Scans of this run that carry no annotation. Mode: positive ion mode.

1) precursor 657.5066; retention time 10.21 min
mz: [177.122, 226.944, 261.173, 277.220, 291.232, 301.201, 315.151, 317.111, 317.170, 318.175, 335.189, 345.142, 345.193, 346.209, 371.254, 384.656, 386.994, 467.443, 499.413, 500.418, 526.046, 539.431, 544.902, 564.119, 588.527, 617.007, 650.186, 653.528, 654.448, 654.535, 654.934, 655.291, 655.385, 655.491, 655.542, 657.503]
intensity: [2, 5, 3, 3, 3, 3, 3, 4, 94, 22, 4, 3, 3, 3, 7, 3, 3, 3, 6, 6, 3, 3, 3, 3, 7, 3, 3, 7, 6, 37, 3, 3, 3, 10, 26, 100]

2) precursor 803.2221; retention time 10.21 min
mz: [87.045, 186.123, 226.951, 496.329, 498.901, 563.385, 667.549, 668.560, 679.460, 738.506, 783.552, 783.873, 784.209, 784.538, 799.509, 799.622, 800.038, 800.567, 800.732, 800.878, 800.895, 801.236, 801.565, 801.634, 803.220]
intensity: [1, 1, 3, 2, 2, 1, 6, 3, 1, 1, 1, 5, 4, 2, 2, 4, 1, 4, 1, 1, 1, 7, 6, 3, 100]

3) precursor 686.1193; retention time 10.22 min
mz: [258.155, 343.218, 401.228, 403.241, 429.282, 467.819, 619.399, 620.527, 621.534, 671.452, 679.450, 682.530, 682.768, 683.449, 683.507, 684.457, 684.522, 686.121]
intensity: [3, 3, 3, 10, 3, 3, 5, 8, 3, 4, 3, 3, 3, 5, 3, 7, 3, 100]

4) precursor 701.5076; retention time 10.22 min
mz: [90.974, 158.964, 226.948, 227.947, 228.952, 293.165, 327.227, 357.994, 365.141, 385.234, 388.247, 401.242, 413.257, 417.261, 419.250, 420.253, 430.908, 472.398, 500.959, 680.963, 681.224, 697.535, 697.570, 698.357, 698.450, 698.548, 698.955, 699.395, 699.484, 699.551, 699.639, 699.968, 701.509]
intensity: [3, 3, 14, 3, 3, 3, 10, 3, 6, 2, 3, 5, 4, 3, 24, 7, 4, 2, 3, 4, 3, 5, 10, 5, 24, 13, 18, 4, 9, 13, 3, 6, 100]

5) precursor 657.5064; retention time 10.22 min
mz: [90.974, 121.062, 165.085, 208.067, 216.923, 233.172, 287.186, 315.137, 317.114, 317.170, 318.174, 319.173, 338.107, 340.112, 347.213, 355.265, 361.232, 371.249, 372.252, 375.146, 380.326, 384.999, 385.098, 394.993, 499.417, 588.529, 637.176, 637.447, 648.934, 649.438, 653.539, 654.441, 654.535, 655.434, 655.530, 657.507]
intensity: [4, 3, 2, 3, 3, 3, 3, 3, 5, 84, 20, 2, 2, 2, 3, 2, 4, 2, 2, 3, 3, 2, 3, 3, 4, 8, 3, 2, 3, 3, 5, 2, 29, 3, 26, 100]

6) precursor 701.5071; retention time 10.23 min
mz: [158.964, 190.966, 226.950, 241.173, 292.070, 327.225, 365.131, 385.225, 386.243, 387.241, 389.244, 403.242, 419.253, 420.255, 428.275, 430.907, 475.489, 498.909, 566.886, 643.414, 662.462, 680.807, 687.476, 697.553, 698.453, 698.550, 698.952, 699.381, 699.464, 699.533, 699.973, 701.510]
intensity: [3, 1, 11, 1, 2, 5, 1, 2, 2, 3, 1, 4, 26, 6, 1, 5, 1, 3, 4, 2, 1, 1, 1, 2, 10, 7, 15, 2, 12, 5, 4, 100]

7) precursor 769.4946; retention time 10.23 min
mz: [101.070, 158.963, 166.134, 226.908, 226.955, 318.308, 327.230, 362.924, 391.221, 401.240, 402.249, 419.207, 419.250, 420.252, 421.266, 430.914, 485.279, 487.298, 511.411, 566.886, 634.880, 680.546, 701.426, 701.509, 702.356, 702.394, 702.512, 703.517, 765.558, 765.601, 766.606, 766.900, 767.547, 767.582, 767.788, 769.500]
intensity: [5, 3, 3, 3, 6, 2, 3, 7, 3, 3, 3, 3, 47, 8, 2, 3, 3, 4, 3, 5, 3, 2, 5, 100, 3, 2, 43, 11, 3, 2, 8, 2, 6, 9, 2, 49]

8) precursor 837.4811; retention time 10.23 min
mz: [173.083, 176.963, 226.951, 294.935, 327.228, 362.924, 401.238, 419.251, 420.260, 430.912, 437.270, 467.808, 507.868, 539.351, 554.314, 583.437, 612.409, 667.542, 679.546, 701.506, 702.508, 703.514, 704.516, 769.499, 770.497, 783.880, 784.207, 793.517, 833.799, 834.539, 834.586, 835.594, 837.481]
intensity: [9, 3, 11, 3, 7, 6, 4, 47, 11, 6, 4, 3, 3, 3, 3, 3, 4, 4, 3, 100, 40, 11, 3, 9, 6, 4, 4, 3, 5, 4, 4, 11, 54]

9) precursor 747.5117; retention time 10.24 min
mz: [83.060, 101.071, 265.278, 268.962, 317.208, 327.222, 328.229, 401.242, 415.923, 417.229, 419.249, 420.259, 472.905, 531.351, 545.353, 676.455, 676.490, 681.485, 683.474, 701.508, 701.673, 702.509, 703.516, 704.512, 733.607, 737.132, 743.544, 743.643, 744.163, 744.505, 744.582, 744.738, 744.824, 745.179, 745.499, 745.554]
intensity: [2, 2, 2, 2, 2, 3, 2, 2, 2, 2, 37, 9, 2, 2, 2, 2, 2, 3, 2, 100, 2, 49, 11, 2, 2, 2, 2, 2, 3, 6, 2, 2, 4, 2, 7, 5]

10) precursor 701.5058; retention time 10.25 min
mz: [90.976, 95.047, 158.961, 226.954, 294.934, 327.092, 327.224, 337.104, 362.938, 385.236, 387.247, 401.240, 403.255, 419.211, 419.251, 420.253, 430.916, 447.907, 467.757, 524.379, 620.612, 637.514, 669.429, 680.722, 681.493, 683.801, 697.538, 698.449, 698.551, 698.848, 698.947, 699.455, 699.518, 699.552, 701.507]
intensity: [2, 2, 8, 14, 2, 2, 2, 2, 3, 6, 2, 4, 3, 3, 28, 5, 5, 3, 2, 3, 2, 2, 2, 2, 2, 3, 6, 15, 12, 2, 24, 11, 7, 8, 100]

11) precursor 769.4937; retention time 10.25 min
mz: [101.071, 102.073, 158.962, 226.903, 226.950, 326.804, 327.224, 362.924, 419.254, 420.257, 421.260, 430.908, 487.305, 488.309, 498.905, 566.891, 634.878, 655.187, 661.514, 686.449, 701.506, 702.514, 703.518, 719.166, 750.015, 750.496, 754.903, 756.921, 765.501, 765.556, 765.605, 766.597, 767.408, 767.530, 767.594, 769.491]
intensity: [42, 8, 4, 3, 13, 4, 12, 7, 47, 7, 4, 8, 8, 4, 4, 6, 5, 3, 4, 5, 100, 35, 10, 4, 3, 4, 3, 3, 4, 4, 4, 8, 5, 7, 10, 66]

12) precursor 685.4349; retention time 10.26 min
mz: [685.284, 685.435]
intensity: [1, 100]

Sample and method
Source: Homo sapiens
Acquired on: maXis
Material: feces
Dataset: Danone fermentation study
